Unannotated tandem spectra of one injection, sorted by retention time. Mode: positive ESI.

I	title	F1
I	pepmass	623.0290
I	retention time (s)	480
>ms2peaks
623.030,999 | 540.005,910 | 477.987,388 | 558.022,359 | 475.994,358
393.975,283 | 455.985,241 | 415.971,237 | 541.009,197 | 331.948,189
351.957,155 | 413.975,148 | 287.945,137 | 395.963,125 | 290.927,119
311.946,111 | 559.025,111 | 125.992,99 | 457.983,99 | 204.976,92
247.934,92 | 226.946,85 | 268.991,81 | 391.970,78 | 478.960,76
289.945,73 | 413.929,73 | 373.957,72 | 352.947,71 | 333.944,69
248.978,62 | 203.971,60 | 334.936,58 | 476.995,55 | 394.968,55
539.856,54
$$$$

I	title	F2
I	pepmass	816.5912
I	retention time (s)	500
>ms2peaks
184.074,999 | 757.525,125 | 146.984,115 | 200.951,108 | 185.078,98
758.521,55 | 226.953,50 | 634.529,39 | 158.964,37 | 758.467,34
186.074,30 | 184.019,29 | 633.530,28 | 410.855,25 | 342.886,25
633.487,23 | 611.532,23 | 427.273,22 | 759.489,22 | 216.930,22
125.129,21 | 185.020,21 | 336.901,21 | 275.962,21
$$$$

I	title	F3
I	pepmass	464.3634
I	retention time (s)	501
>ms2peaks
464.359,999 | 173.096,118 | 436.371,73 | 135.001,63 | 462.346,43
437.366,33 | 190.916,30 | 174.097,30 | 158.963,29 | 448.324,19
268.263,18
$$$$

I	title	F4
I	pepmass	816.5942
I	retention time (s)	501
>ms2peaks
184.073,999 | 200.952,157 | 757.514,150 | 226.951,118 | 146.984,95
633.518,62 | 185.080,56 | 184.024,52 | 816.589,49 | 758.527,48
310.932,43 | 158.962,39 | 186.078,37 | 758.467,34 | 406.867,32
634.505,32 | 264.259,30 | 410.858,30 | 420.874,29 | 612.543,29
759.498,28 | 336.916,27 | 95.090,23 | 611.491,23 | 216.941,23
814.575,23 | 270.973,23 | 206.913,22 | 124.995,22 | 604.820,21
635.522,21 | 120.989,21 | 185.050,21 | 472.810,21 | 109.102,20
756.453,20
$$$$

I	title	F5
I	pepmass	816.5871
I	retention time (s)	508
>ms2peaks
184.073,999 | 200.949,138 | 146.977,118 | 757.520,116 | 758.525,97
226.956,91 | 185.072,73 | 633.512,70 | 336.926,49 | 186.076,48
816.594,39 | 336.908,39 | 158.956,37 | 378.896,36 | 611.542,35
766.590,34 | 355.065,31 | 242.939,31 | 461.199,31 | 790.490,31
352.895,30 | 634.528,30 | 472.898,29 | 422.931,29 | 200.926,29
426.797,28 | 187.083,27 | 746.451,27 | 310.934,27 | 612.546,27
216.917,25 | 225.045,25 | 283.106,25 | 576.667,25 | 760.696,24
463.184,24
$$$$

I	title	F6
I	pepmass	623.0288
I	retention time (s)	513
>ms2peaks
540.006,999 | 623.028,845 | 477.993,421 | 558.024,367 | 475.991,358
393.973,352 | 455.989,340 | 413.972,209 | 557.986,208 | 226.952,161
415.966,161 | 200.955,138 | 125.990,127 | 457.978,108 | 329.946,106
351.947,99 | 158.961,94 | 541.004,93 | 352.935,93 | 373.966,89
331.953,87 | 216.919,86 | 333.952,79 | 539.909,79 | 287.948,77
371.953,76 | 204.963,76 | 291.934,72 | 330.947,67 | 340.349,66
413.919,66 | 309.950,65 | 311.937,64 | 478.983,64 | 351.912,63
435.958,61
$$$$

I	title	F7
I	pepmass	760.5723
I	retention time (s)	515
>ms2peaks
184.075,999 | 226.951,110 | 185.075,107 | 200.957,45 | 216.926,36
218.928,31 | 352.913,30 | 758.590,30 | 336.931,27 | 185.054,25
294.943,25 | 420.904,24 | 360.319,24 | 362.913,23 | 146.978,21
284.915,20
$$$$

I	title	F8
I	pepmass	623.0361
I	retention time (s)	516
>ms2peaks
623.036,999 | 540.012,927 | 477.983,626 | 475.996,470 | 393.971,367
331.954,247 | 415.978,245 | 558.013,230 | 216.924,176 | 413.961,152
290.926,145 | 540.995,145 | 373.969,142 | 455.982,137 | 393.929,127
158.968,108 | 289.939,100 | 416.967,95 | 218.924,87 | 394.967,84
125.990,82 | 351.955,75 | 602.031,74 | 395.966,73 | 495.978,68
539.876,67 | 351.989,67 | 352.948,67 | 274.927,64 | 248.989,63
332.941,63 | 246.925,62 | 247.931,62 | 144.993,59 | 365.992,57
329.960,56
$$$$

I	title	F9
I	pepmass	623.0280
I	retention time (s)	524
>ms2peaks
623.030,999 | 540.006,930 | 477.994,338 | 226.945,315 | 216.924,265
393.975,260 | 475.989,247 | 558.024,242 | 200.955,233 | 413.986,197
455.983,179 | 287.958,120 | 340.353,120 | 415.951,108 | 247.933,105
331.937,105 | 541.019,99 | 351.968,94 | 245.927,91 | 352.942,91
329.950,91 | 393.928,89 | 396.972,88 | 352.024,88 | 391.975,85
226.872,85 | 269.935,85 | 373.935,85 | 416.962,83 | 540.976,80
158.960,79 | 167.942,79 | 292.919,79 | 216.882,78 | 270.985,75
332.951,71
$$$$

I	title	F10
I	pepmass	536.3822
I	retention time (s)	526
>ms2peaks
536.381,999 | 476.361,890 | 477.365,227 | 478.381,82 | 476.253,41
504.351,34 | 200.951,32 | 328.161,31 | 476.205,30 | 184.884,29
478.335,27 | 504.310,25 | 135.003,23 | 477.272,22 | 448.339,22
202.090,18 | 397.415,18
$$$$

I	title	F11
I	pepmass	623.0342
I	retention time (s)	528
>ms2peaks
623.031,999 | 540.005,795 | 477.985,223 | 558.025,221 | 475.982,213
413.972,180 | 455.988,179 | 200.952,170 | 351.968,158 | 415.980,158
393.974,151 | 541.003,146 | 216.931,141 | 331.955,137 | 226.953,133
475.917,129 | 353.954,128 | 354.948,108 | 373.966,102 | 539.917,99
269.938,97 | 391.974,96 | 329.970,85 | 274.915,84 | 158.967,82
413.902,82 | 414.973,82 | 274.939,80 | 289.925,79 | 158.947,75
457.978,74 | 287.949,73 | 351.943,73 | 290.012,68 | 294.833,67
411.979,66
$$$$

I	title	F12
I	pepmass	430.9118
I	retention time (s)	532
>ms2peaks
158.966,999 | 226.948,480 | 184.891,123 | 165.091,102 | 182.890,79
196.019,72 | 429.325,58 | 213.103,55
$$$$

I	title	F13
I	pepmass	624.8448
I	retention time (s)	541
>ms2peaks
622.028,999 | 226.950,256 | 539.998,173 | 623.032,163 | 200.952,96
216.922,94 | 558.019,80 | 158.969,74 | 477.993,57 | 393.964,55
218.922,51 | 415.978,47 | 475.974,42 | 331.942,39 | 621.834,38
622.962,35 | 413.974,33 | 353.948,31 | 349.958,30 | 557.973,29
311.933,28 | 541.002,28 | 455.945,27 | 351.964,27 | 494.002,26
539.873,26 | 217.921,25 | 329.964,25 | 246.060,23 | 174.954,23
622.918,22 | 391.975,22 | 420.799,22 | 333.163,22 | 332.958,21
415.932,21
$$$$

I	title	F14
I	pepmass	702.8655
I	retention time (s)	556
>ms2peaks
226.952,999 | 158.964,330 | 362.920,127 | 294.945,91 | 200.952,60
362.862,57 | 227.959,51 | 430.914,47 | 226.867,44 | 216.928,31
134.997,29 | 368.867,28 | 700.655,28 | 216.900,26 | 302.912,24
430.889,23 | 321.130,23 | 430.858,23 | 563.542,22 | 683.034,22
352.909,22 | 497.370,22
$$$$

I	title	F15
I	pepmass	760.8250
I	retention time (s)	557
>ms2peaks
226.952,999 | 184.074,735 | 216.926,463 | 200.952,226 | 158.966,166
336.932,111 | 352.907,102 | 420.890,79 | 218.925,78 | 190.915,75
352.888,66 | 286.975,65 | 354.889,60 | 404.910,59 | 430.914,57
422.857,54 | 104.112,54 | 217.935,54 | 226.900,52 | 284.912,47
353.900,46 | 310.933,44 | 378.908,44 | 500.910,37 | 218.906,36
336.826,36 | 123.034,36 | 660.702,35 | 285.038,34 | 380.946,34
185.079,34
$$$$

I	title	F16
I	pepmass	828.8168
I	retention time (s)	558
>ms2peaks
226.953,999 | 216.925,433 | 158.968,235 | 200.952,221 | 184.067,176
218.923,159 | 352.898,155 | 294.938,99 | 352.799,97 | 146.986,90
488.774,82 | 286.969,74 | 421.901,72 | 826.637,71 | 420.887,70
226.890,68 | 135.007,65 | 336.916,64 | 362.910,59 | 120.991,57
362.853,55 | 422.872,55 | 287.929,53 | 218.895,50 | 310.903,50
352.830,50 | 446.813,50 | 495.354,49 | 649.490,49 | 773.526,48
184.894,47 | 227.951,47 | 378.910,47 | 430.919,47 | 270.975,46
422.002,46
$$$$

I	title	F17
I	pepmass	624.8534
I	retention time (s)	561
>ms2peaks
622.026,999 | 226.953,220 | 540.002,179 | 158.966,177 | 623.031,171
216.920,126 | 200.954,93 | 558.011,88 | 477.965,77 | 475.973,69
455.991,67 | 311.292,57 | 560.493,56 | 331.947,54 | 621.902,51
393.960,47 | 341.362,44 | 622.921,39 | 340.369,39 | 353.928,39
476.026,37 | 351.968,33 | 395.964,32 | 286.943,31 | 336.924,31
340.332,30 | 539.936,28 | 218.913,27 | 331.015,27 | 331.920,26
352.896,24 | 99.096,24 | 217.946,24 | 621.827,24 | 158.934,23
413.963,23
$$$$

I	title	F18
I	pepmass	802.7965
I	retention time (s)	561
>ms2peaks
226.952,999 | 200.951,518 | 336.921,215 | 270.972,212 | 184.069,197
158.960,197 | 258.910,123 | 260.954,100 | 326.891,90 | 362.916,80
598.859,78 | 378.906,73 | 396.884,65 | 498.905,65 | 147.991,62
244.983,62 | 394.889,62 | 735.621,61 | 216.913,60 | 218.916,59
268.969,59 | 420.873,59 | 227.953,57 | 533.972,55 | 634.865,55
464.882,55 | 293.974,54 | 430.905,52 | 504.793,52
$$$$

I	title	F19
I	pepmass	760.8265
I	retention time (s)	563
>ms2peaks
226.952,999 | 184.072,569 | 216.926,460 | 352.895,232 | 158.965,180
218.917,125 | 200.949,100 | 362.920,96 | 294.944,65 | 336.929,61
354.896,55 | 284.913,54 | 294.924,49 | 386.833,46 | 743.606,45
430.896,43 | 287.057,42 | 216.871,41 | 356.998,41 | 558.810,39
223.096,38 | 286.975,38 | 285.926,37 | 375.227,37 | 290.886,36
212.996,36 | 285.990,36 | 354.805,36 | 227.957,35
$$$$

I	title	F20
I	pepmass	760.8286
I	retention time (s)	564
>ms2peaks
184.074,999 | 226.952,916 | 216.924,677 | 158.964,314 | 218.921,227
200.949,198 | 352.900,198 | 362.924,172 | 420.882,159 | 185.081,155
190.924,116 | 184.040,91 | 135.004,72 | 336.929,72 | 354.857,68
174.954,65 | 342.870,64 | 208.898,58 | 488.891,57 | 226.881,53
546.828,53 | 595.327,52 | 250.860,51 | 284.924,50 | 357.048,49
226.794,48 | 227.962,47 | 420.802,47
$$$$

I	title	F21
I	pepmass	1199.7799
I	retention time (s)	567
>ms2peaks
1199.780,999 | 226.950,74 | 1197.752,67 | 420.881,23 | 216.927,20
1197.634,16 | 352.874,16 | 598.862,15 | 488.884,15 | 158.952,14
362.937,13 | 624.861,13 | 1198.228,11 | 430.904,11 | 766.573,9
921.560,9 | 566.047,9 | 707.489,9 | 654.831,9 | 541.104,8
658.787,8
$$$$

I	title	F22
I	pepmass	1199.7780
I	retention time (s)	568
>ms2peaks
1199.783,999 | 226.953,64 | 1197.770,28 | 790.578,20 | 420.885,20
270.979,17 | 1197.720,15 | 498.902,14 | 430.920,13 | 624.846,12
1197.241,12 | 488.867,11 | 530.864,11 | 1189.354,10 | 352.888,9
1060.729,9 | 854.687,9 | 216.921,9 | 653.922,9 | 158.969,9
794.886,8 | 600.848,8 | 718.831,8
$$$$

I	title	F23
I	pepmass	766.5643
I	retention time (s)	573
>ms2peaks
226.953,999 | 184.071,664 | 362.931,259 | 707.510,205 | 146.988,157
158.963,132 | 708.483,130 | 491.389,117 | 200.950,103 | 584.512,100
218.921,97 | 326.900,91 | 561.525,88 | 185.064,86 | 583.491,83
354.897,82 | 294.936,80 | 190.928,76 | 352.903,74 | 491.360,73
430.904,69 | 164.991,63 | 184.024,61 | 562.476,58 | 420.880,57
216.937,54 | 564.817,53 | 218.996,52 | 229.959,49 | 184.889,48
324.901,46 | 232.917,46 | 336.918,46 | 491.303,46 | 462.884,44
$$$$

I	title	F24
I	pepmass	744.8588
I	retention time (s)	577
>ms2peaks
184.073,999 | 200.954,875 | 336.923,307 | 226.954,215 | 226.932,170
270.977,165 | 158.961,112 | 404.915,110 | 336.878,65 | 134.995,59
185.071,53 | 134.026,52 | 184.006,49 | 202.961,43 | 216.925,40
218.905,39 | 489.893,39 | 741.574,39 | 271.974,39 | 298.019,39
462.880,39 | 200.033,38 | 206.875,37 | 208.892,37 | 201.953,36
203.000,36 | 471.960,36 | 375.932,35 | 405.028,35 | 422.864,34
300.886,34 | 404.973,33 | 404.862,33 | 406.924,33 | 208.853,32
725.506,32
$$$$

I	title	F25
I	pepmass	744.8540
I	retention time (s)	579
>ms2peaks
200.953,999 | 184.073,664 | 336.925,317 | 226.952,211 | 270.975,91
135.004,85 | 185.069,80 | 158.961,69 | 200.891,59 | 404.907,47
216.924,45 | 472.904,41 | 201.927,40 | 352.888,37 | 226.904,36
218.924,36 | 336.993,34 | 159.978,32 | 218.892,31 | 201.961,30
346.014,30 | 112.016,29 | 174.957,29 | 394.879,29 | 186.079,28
216.910,28 | 410.858,28 | 244.987,27
$$$$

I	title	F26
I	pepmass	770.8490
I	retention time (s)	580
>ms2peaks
226.951,999 | 158.965,244 | 184.074,219 | 430.908,69 | 362.925,65
200.952,55 | 227.949,54 | 294.930,48 | 216.921,42 | 146.985,37
185.079,29 | 362.860,25 | 184.039,22 | 708.483,20
$$$$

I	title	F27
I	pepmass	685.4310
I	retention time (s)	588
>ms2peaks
685.431,999
$$$$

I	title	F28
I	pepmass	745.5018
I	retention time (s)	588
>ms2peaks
200.952,999 | 184.071,944 | 685.427,404 | 686.438,258 | 270.976,242
135.006,228 | 226.948,217 | 336.916,210 | 686.376,77 | 338.979,64
472.894,63 | 404.879,55 | 362.928,53 | 158.965,50 | 343.223,48
185.080,47 | 184.004,46 | 616.459,46 | 383.934,46 | 271.949,45
404.918,45 | 191.028,44 | 282.048,41 | 403.035,40 | 426.842,40
$$$$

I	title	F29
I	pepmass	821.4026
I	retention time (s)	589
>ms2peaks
685.429,999 | 686.434,444 | 687.443,106 | 226.952,69 | 158.969,45
216.923,27 | 726.413,22 | 687.325,21
$$$$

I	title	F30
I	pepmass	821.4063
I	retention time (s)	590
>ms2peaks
685.431,999 | 686.437,479 | 226.951,149 | 687.441,149 | 685.301,51
688.445,45 | 686.299,43 | 200.945,41 | 158.966,40 | 685.218,32
216.925,31 | 282.261,31 | 218.928,29 | 726.457,29 | 362.930,28
352.900,26 | 162.089,25 | 687.374,25 | 686.180,24 | 354.894,24
687.308,22 | 686.226,22 | 162.108,22 | 156.084,21 | 326.896,20
$$$$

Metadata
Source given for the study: animalia
Instrument: maXis
Preparation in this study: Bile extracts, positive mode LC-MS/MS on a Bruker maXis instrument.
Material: bile
Method: positive mode LC-MS/MS, maXis
Title: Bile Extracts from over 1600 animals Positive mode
